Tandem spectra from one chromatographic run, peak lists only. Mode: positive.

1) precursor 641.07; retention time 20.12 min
581.18:26.5
609.04:4.4
618.73:6.8
619.57:10.8
620.26:20.5
621.12:100.0

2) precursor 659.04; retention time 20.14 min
598.02:53.0
599.07:41.8
599.97:4.4
630.16:10.4
631.11:11.5
641.03:100.0
659.16:8.9

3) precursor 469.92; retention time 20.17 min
372.14:7.2
408.12:12.0
409.09:100.0
410.07:82.1
431.08:15.4
432.11:27.6
433.11:11.8
437.03:42.6
438.04:38.1
469.99:9.5

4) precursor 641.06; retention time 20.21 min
581.07:29.3
592.76:4.9
597.20:4.5
598.53:5.1
609.00:8.3
616.80:6.0
619.01:19.1
620.37:64.3
621.17:100.0
641.16:6.1

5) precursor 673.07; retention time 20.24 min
478.13:6.5
591.06:5.7
608.99:5.3
613.02:65.7
618.77:10.4
622.05:9.1
623.11:8.1
640.33:4.1
640.99:33.7
645.14:100.0
650.08:5.2
655.06:65.6
657.99:8.5
661.82:22.9
663.09:53.3
671.32:5.9
673.08:28.3

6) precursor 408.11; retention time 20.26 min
272.58:4.7
370.15:88.4
371.12:37.2
372.16:100.0
373.07:29.8

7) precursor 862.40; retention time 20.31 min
443.83:2.3
513.16:2.1
593.06:35.0
594.04:20.8
611.13:3.4
708.21:46.1
709.12:21.4
747.24:5.5
844.19:2.4
845.31:2.9
862.29:100.0

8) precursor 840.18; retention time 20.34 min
397.05:13.6
443.73:22.7
482.04:15.3
570.98:100.0
598.19:6.1
624.07:4.7
635.57:10.2
724.85:7.9
737.17:6.4
822.14:58.6

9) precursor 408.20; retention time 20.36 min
180.69:4.3
301.18:9.8
370.16:69.3
371.17:48.2
372.13:100.0
373.06:31.6
407.97:20.5

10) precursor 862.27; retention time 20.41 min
503.85:2.5
537.02:3.0
593.03:45.1
594.13:11.0
632.74:2.0
690.06:2.4
707.47:2.1
708.18:44.6
709.23:17.2
747.24:2.3
748.18:3.7
811.19:1.8
843.17:1.9
844.01:2.5
862.28:100.0

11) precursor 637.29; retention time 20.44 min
559.10:11.9
576.99:4.6
593.25:5.0
619.07:100.0
637.17:14.3

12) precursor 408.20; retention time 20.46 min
370.11:100.0
371.27:26.1
372.10:72.0
373.08:17.9
390.06:15.5

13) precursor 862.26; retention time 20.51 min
393.63:2.0
447.85:2.4
537.25:2.4
563.94:1.9
578.10:4.1
593.05:45.8
594.12:27.1
610.81:3.3
612.03:3.1
618.72:2.3
645.99:2.8
708.08:32.6
709.24:18.1
726.12:2.6
746.28:5.8
747.23:13.0
748.37:3.4
765.31:2.9
815.99:2.1
862.33:100.0

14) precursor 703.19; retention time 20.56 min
430.24:5.6
583.25:10.1
587.20:4.5
609.23:6.4
615.01:7.7
615.84:4.8
617.76:6.0
619.19:5.3
627.04:4.3
634.62:8.6
643.00:24.0
643.98:13.4
645.10:7.4
646.66:9.5
649.12:34.0
653.09:16.2
653.95:5.6
657.16:7.4
659.98:5.2
669.77:4.9
671.03:44.5
671.94:21.5
674.98:18.1
679.23:5.4
684.81:55.1
686.05:23.8
690.79:13.0
692.13:33.7
693.12:100.0
694.32:28.2
703.06:26.4

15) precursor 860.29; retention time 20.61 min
591.04:11.5
745.18:100.0
746.18:42.6
860.31:9.0

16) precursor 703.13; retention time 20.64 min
546.89:9.8
571.06:8.1
574.90:5.1
582.80:11.7
608.62:8.5
610.92:13.4
617.18:5.0
624.83:13.8
626.90:5.6
630.06:6.9
634.51:4.0
637.08:4.3
643.65:5.2
646.76:7.4
647.85:6.5
652.00:7.6
653.27:15.0
654.58:34.0
657.07:40.1
658.05:7.2
659.17:14.9
665.45:4.9
670.85:57.0
672.05:21.0
674.83:31.8
678.42:6.7
684.97:42.7
686.04:8.6
690.46:14.6
691.62:21.9
692.57:100.0
693.29:76.2
694.34:36.1
702.86:20.1

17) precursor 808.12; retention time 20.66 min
318.21:4.8
389.02:6.9
495.04:100.0
575.12:7.6
579.92:91.2
610.08:65.7
672.12:4.2
675.85:4.5
693.11:29.3
694.95:5.7
720.68:6.5
723.12:7.8
749.23:6.0
780.22:20.1
788.98:7.8

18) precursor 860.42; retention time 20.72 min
591.12:12.0
706.18:5.8
745.22:100.0
746.20:33.0
860.24:12.4

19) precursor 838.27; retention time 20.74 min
390.17:4.1
396.96:8.5
398.01:4.7
429.03:6.0
447.00:10.1
493.16:4.5
510.92:28.4
596.05:22.7
626.05:100.0
641.06:9.5
645.10:5.9
711.16:10.5
723.05:49.6
733.27:12.1
751.15:42.3
753.06:22.8
776.05:4.9
794.15:36.7
807.33:6.1
838.35:9.5

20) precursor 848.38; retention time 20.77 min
578.95:4.2
597.03:6.2
694.23:100.0
695.21:28.4
848.27:60.7

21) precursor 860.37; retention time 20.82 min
591.04:9.4
706.17:6.2
745.21:100.0
746.22:45.4
860.28:19.7

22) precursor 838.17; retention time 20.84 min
396.63:11.4
398.18:4.8
446.64:6.9
447.49:13.2
482.77:5.5
509.02:4.1
510.99:37.4
552.22:4.4
566.79:5.1
595.89:30.8
625.99:100.0
641.25:6.6
645.23:5.1
723.08:58.5
751.04:32.6
752.34:10.8
753.11:8.6
769.33:6.0
773.41:5.0
792.34:7.8
794.31:28.6
819.27:5.7
820.35:7.0

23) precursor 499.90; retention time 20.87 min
404.17:14.7
440.05:100.0
464.03:26.6
468.02:38.4
499.88:4.4

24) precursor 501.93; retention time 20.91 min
406.16:5.0
441.11:8.9
442.05:100.0
466.04:10.1
470.02:30.7

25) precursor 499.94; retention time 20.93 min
404.12:15.1
432.14:4.5
440.02:100.0
464.02:29.8
468.07:41.1

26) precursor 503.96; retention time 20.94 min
406.16:6.1
442.16:9.1
443.09:67.1
444.06:100.0
466.01:11.1
467.03:8.7
467.97:7.4
471.03:20.8
472.05:37.5

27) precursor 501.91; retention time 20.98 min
406.16:4.2
441.14:10.8
442.05:100.0
464.03:5.5
466.07:8.8
469.10:4.1
469.99:34.9

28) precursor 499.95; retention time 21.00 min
404.12:11.9
432.09:6.8
440.02:100.0
464.08:23.3
468.00:38.0

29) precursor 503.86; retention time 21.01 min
442.10:10.8
443.06:100.0
444.05:93.8
466.03:15.3
467.04:8.9
468.03:4.9
471.02:33.5
472.02:39.2

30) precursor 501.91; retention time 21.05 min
406.18:5.9
441.12:17.4
442.06:100.0
463.98:4.4
466.05:10.8
469.18:6.4
470.02:29.6

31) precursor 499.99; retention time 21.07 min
404.08:14.6
432.14:7.0
440.02:100.0
464.03:24.6
468.01:43.5
499.97:5.0

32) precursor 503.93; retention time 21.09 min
406.22:7.3
408.12:4.6
442.13:10.6
443.09:95.3
444.05:100.0
466.06:15.9
467.05:7.4
467.99:8.4
471.04:32.2
472.04:36.3

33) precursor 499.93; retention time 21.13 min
404.10:14.3
432.10:5.9
440.05:100.0
464.04:25.9
468.00:40.0

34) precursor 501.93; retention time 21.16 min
406.12:4.5
440.50:7.0
441.13:8.4
442.02:100.0
463.98:4.6
466.01:10.9
469.14:5.0
470.02:32.9

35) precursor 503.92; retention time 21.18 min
406.00:8.1
442.46:8.3
443.10:35.5
443.98:100.0
466.07:10.3
468.03:8.2
471.08:12.5
471.99:30.1

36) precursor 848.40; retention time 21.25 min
597.15:4.7
694.15:100.0
695.17:50.9
830.13:5.6
848.30:82.9

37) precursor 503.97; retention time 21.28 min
374.03:9.8
406.13:9.8
406.97:9.1
434.10:4.7
443.18:23.8
443.99:100.0
465.96:10.9
467.16:5.6
471.25:4.1
472.12:21.9

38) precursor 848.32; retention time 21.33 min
597.23:7.6
694.15:100.0
695.22:50.7
848.25:71.0

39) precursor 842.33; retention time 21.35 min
332.38:4.8
351.88:5.3
382.85:9.5
397.01:5.2
398.00:6.9
444.91:10.5
445.92:9.7
457.86:7.7
482.25:7.0
510.02:5.1
526.92:16.7
527.89:23.5
529.11:12.5
571.05:22.1
571.88:10.8
572.98:8.5
593.79:5.1
597.87:8.1
608.08:6.4
611.99:33.7
613.00:100.0
613.97:19.3
628.20:12.5
629.39:4.4
642.18:43.0
643.12:56.7
644.25:7.4
724.74:9.7
726.09:60.4
727.01:5.4
729.27:12.3
797.20:6.4
813.17:21.8
822.98:39.7
824.06:14.0

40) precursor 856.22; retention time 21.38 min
328.98:12.2
397.13:14.0
397.82:18.4
457.79:15.3
482.31:9.2
515.55:6.7
526.64:6.6
527.77:31.4
551.40:10.5
583.78:8.9
584.95:17.2
586.06:15.9
594.79:6.3
612.03:31.8
613.00:100.0
613.93:32.7
625.98:9.4
641.95:11.0
642.99:68.3
677.19:13.9
722.14:12.6
727.89:19.6
729.10:28.4
740.05:83.5
741.20:64.3
750.27:7.7
770.35:16.0
771.12:18.6
793.29:7.5
793.98:8.4
794.76:6.4
806.31:10.2
811.28:35.3
826.96:12.3
837.14:21.3
838.31:9.7

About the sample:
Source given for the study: six distinct collections of cyanobacteria
Instrument: LCQ Classic
Preparation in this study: Cyanobacterial extracts fractionated into nine fractions by polarity; LC-MS/MS on an LCQ Classic.
Project: Molecular networking as a dereplication strategy-Figure 3
Accession: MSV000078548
